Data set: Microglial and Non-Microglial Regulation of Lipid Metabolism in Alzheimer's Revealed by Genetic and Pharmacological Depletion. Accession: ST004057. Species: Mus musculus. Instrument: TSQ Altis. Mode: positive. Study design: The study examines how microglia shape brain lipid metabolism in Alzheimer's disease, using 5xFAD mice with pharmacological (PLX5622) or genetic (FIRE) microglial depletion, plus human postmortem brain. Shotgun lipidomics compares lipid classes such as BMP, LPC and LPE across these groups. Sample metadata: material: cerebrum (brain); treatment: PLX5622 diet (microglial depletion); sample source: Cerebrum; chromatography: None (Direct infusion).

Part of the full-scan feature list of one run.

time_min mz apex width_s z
0.07 645.7 3.9e5 10 -
0.09 960.9 2.8e5 10 -
0.09 702.4 2.8e5 15 -
0.09 643.1 1.7e5 5 -
0.11 891.9 2.1e5 5 -
0.13 745.1 3.8e5 6 -
0.13 966.0 2.3e5 25 -
0.13 922.3 2.2e5 11 -
0.15 713.5 3.1e5 41 -
0.15 877.9 2.7e5 6 -
0.15 894.0 2.5e5 32 -
0.15 938.3 2.1e5 6 -
0.15 876.9 2.0e5 7 -
0.16 691.5 7.7e5 22 -
0.16 751.0 5.5e5 6 -
0.16 920.8 2.0e5 10 -
0.17 641.9 2.4e5 7 -
0.17 609.1 2.2e5 10 -
0.17 976.1 1.8e5 7 -
0.17 923.1 1.6e5 9 -
0.19 898.2 3.3e5 6 -
0.19 703.1 2.8e5 9 -
0.19 601.8 2.5e5 12 -
0.19 907.3 2.2e5 4 -
0.19 665.1 1.6e5 16 -
0.20 914.1 3.7e5 6 -
0.20 885.1 2.8e5 5 -
0.20 959.4 1.9e5 5 -
0.21 929.5 2.2e5 10 -
0.23 977.5 2.2e5 27 -
0.23 963.2 2.2e5 11 -
0.23 981.0 2.1e5 16 -
0.23 635.0 2.1e5 5 -
0.23 876.1 1.7e5 9 -
0.23 949.1 1.5e5 10 -
0.24 687.4 4.1e5 10 -
0.24 959.0 2.1e5 22 -
0.24 912.3 2.1e5 17 -
0.25 619.8 2.5e5 26 -
0.25 980.5 2.0e5 9 -
0.25 924.1 2.0e5 7 -
0.25 991.9 1.8e5 8 -
0.25 919.0 1.8e5 23 -
0.27 664.6 2.0e5 6 -
0.27 935.9 1.9e5 11 -
0.27 953.4 1.9e5 10 -
0.27 880.9 1.8e5 8 -
0.27 994.2 1.7e5 7 -
0.28 871.2 3.2e5 8 -
0.28 870.3 2.7e5 3 -
0.28 944.4 2.4e5 22 -
0.28 943.4 2.1e5 10 -
0.28 973.8 2.1e5 7 -
0.29 748.9 6.2e5 6 -
0.29 745.6 4.8e5 33 -
0.29 941.8 2.9e5 34 -
0.29 729.0 2.8e5 8 -
0.29 868.3 2.6e5 12 -
0.29 826.9 2.5e5 6 -
0.29 877.1 2.1e5 6 -
0.29 612.1 1.7e5 8 -
0.31 716.1 3.0e5 7 -
0.31 825.1 2.4e5 8 -
0.31 851.2 1.9e5 8 -
0.31 990.6 1.9e5 6 -
0.31 888.9 1.8e5 12 -
0.32 991.7 2.2e5 32 -
0.32 948.6 2.1e5 7 -
0.32 662.1 2.0e5 5 -
0.32 946.1 2.0e5 31 -
0.33 892.3 2.6e5 11 -
0.33 636.9 2.2e5 10 -
0.33 684.8 2.1e5 5 -
0.33 927.2 2.0e5 9 -
0.33 865.8 2.0e5 8 -
0.33 614.7 1.8e5 9 -
0.33 982.4 1.7e5 8 -
0.33 652.2 1.4e5 14 -
0.35 690.1 3.8e5 4 -
0.35 719.0 3.3e5 18 -
0.35 688.3 2.9e5 18 -
0.35 897.9 2.9e5 14 -
0.35 618.6 2.8e5 10 -
0.35 922.0 2.4e5 16 -
0.35 946.7 2.1e5 15 -
0.35 665.6 2.0e5 45 -
0.35 650.3 1.9e5 10 -
0.35 966.3 1.6e5 6 -
0.35 608.5 1.4e5 34 -
0.36 989.1 2.1e5 13 -
0.37 938.6 2.4e5 40 -
0.39 637.4 2.1e5 32 -
0.39 997.1 1.8e5 19 -
0.40 851.1 2.7e5 6 -
0.40 911.3 2.6e5 14 -
0.40 859.9 2.5e5 10 -
0.40 902.9 2.4e5 10 -
0.40 908.5 2.3e5 24 -
0.40 930.7 2.3e5 16 -
0.41 689.6 2.8e5 13 -
